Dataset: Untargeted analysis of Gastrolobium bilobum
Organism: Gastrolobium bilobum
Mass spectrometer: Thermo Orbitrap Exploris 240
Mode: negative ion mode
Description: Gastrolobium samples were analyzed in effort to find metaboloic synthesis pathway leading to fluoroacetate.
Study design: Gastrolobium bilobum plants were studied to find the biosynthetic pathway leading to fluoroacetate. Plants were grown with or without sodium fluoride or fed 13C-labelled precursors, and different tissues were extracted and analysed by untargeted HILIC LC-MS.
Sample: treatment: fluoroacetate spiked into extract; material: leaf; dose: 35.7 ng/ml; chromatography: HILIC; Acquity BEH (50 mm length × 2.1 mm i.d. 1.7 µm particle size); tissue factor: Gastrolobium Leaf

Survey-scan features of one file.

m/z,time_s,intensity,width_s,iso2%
330.044,133,1.5e5,2,-
190.888,133,5.0e4,4,-
210.884,133,4.8e4,4,-
68.996,134,1.2e5,3,-
197.963,134,1.9e5,4,-
457.118,134,5.0e4,1,-
91.000,134,3.5e5,2,-
317.055,134,2.8e5,1,-
129.976,134,1.0e5,4,-
389.130,134,9.8e4,1,-
243.018,134,7.7e4,2,-
406.120,134,7.6e4,1,-
249.015,134,6.9e4,4,-
379.101,134,6.9e4,1,-
260.916,134,6.5e4,2,-
343.125,134,6.5e4,1,-
146.966,134,4.5e5,4,-
182.980,134,9.4e4,5,-
298.984,134,4.5e4,1,-
328.904,134,7.2e4,2,-
212.882,134,4.4e4,3,-
195.051,135,3.8e5,5,-
335.060,135,2.4e5,1,-
306.077,135,1.4e5,1,-
113.989,135,1.1e5,3,-
217.992,135,1.0e5,2,-
273.942,135,9.8e4,1,-
366.997,135,7.5e4,1,-
229.009,135,6.0e4,3,-
240.080,135,4.5e4,1,-
383.120,135,5.2e5,1,-
305.049,135,3.9e5,2,-
365.049,135,1.5e5,1,-
355.046,135,1.4e5,2,-
330.068,135,1.0e5,1,-
387.031,135,9.9e4,1,-
227.061,135,7.6e4,5,-
267.953,135,7.2e4,1,-
459.136,135,6.9e4,1,-
401.094,135,6.8e4,1,-
311.015,135,5.2e4,2,-
194.989,135,4.9e4,6,-
248.922,135,1.5e5,2,-
403.047,135,6.3e4,1,-
91.024,135,4.5e4,4,-
89.024,136,5.2e5,1,-
254.015,136,9.9e4,2,-
232.945,136,8.0e4,2,-
264.882,136,5.8e4,2,-
228.979,136,4.8e4,4,-
68.002,136,1.0e5,1,-
68.996,136,9.8e4,1,-
254.926,136,6.3e4,2,-
322.914,136,5.3e4,1,-
159.887,136,6.2e4,2,-
188.933,136,4.4e4,1,-
164.957,136,2.2e5,2,-
332.869,136,7.3e4,1,-
255.055,136,6.0e4,2,-
325.078,136,3.0e5,1,-
147.030,136,1.3e5,2,-
284.916,136,1.1e5,1,-
232.911,136,9.8e4,1,-
252.973,136,6.7e4,2,-
305.885,136,6.0e4,3,-
233.936,136,2.4e5,1,-
336.887,136,1.5e5,1,-
231.916,136,9.6e4,2,-
227.055,136,7.6e4,2,-
186.934,136,6.8e4,2,-
157.931,136,6.7e4,5,-
317.010,137,3.5e5,4,-
390.871,137,3.0e5,6,-
434.864,137,1.5e5,1,-
263.017,137,1.2e5,2,-
314.905,137,5.1e5,3,-
196.976,137,1.4e5,3,-
532.841,137,1.1e5,3,-
132.030,137,7.0e4,3,-
161.046,137,5.4e4,12,-
232.995,137,4.7e4,2,-
168.981,137,5.0e5,2,-
196.895,137,3.5e5,2,-
158.925,137,6.1e4,1,-
619.827,137,6.0e4,1,-
193.908,137,4.7e4,2,-
428.856,137,4.7e4,1,-
554.787,137,4.6e4,1,-
423.055,137,4.5e4,2,-
289.869,137,1.6e5,2,-
155.874,137,9.2e4,5,-
387.010,137,9.2e4,2,-
630.818,137,9.1e4,2,-
608.836,137,8.2e4,2,-
328.968,137,7.7e4,1,-
142.975,137,3.7e5,2,-
488.877,137,2.9e5,1,-
335.875,137,2.8e5,2,-
510.859,137,1.9e5,2,-
294.928,137,1.6e5,1,-
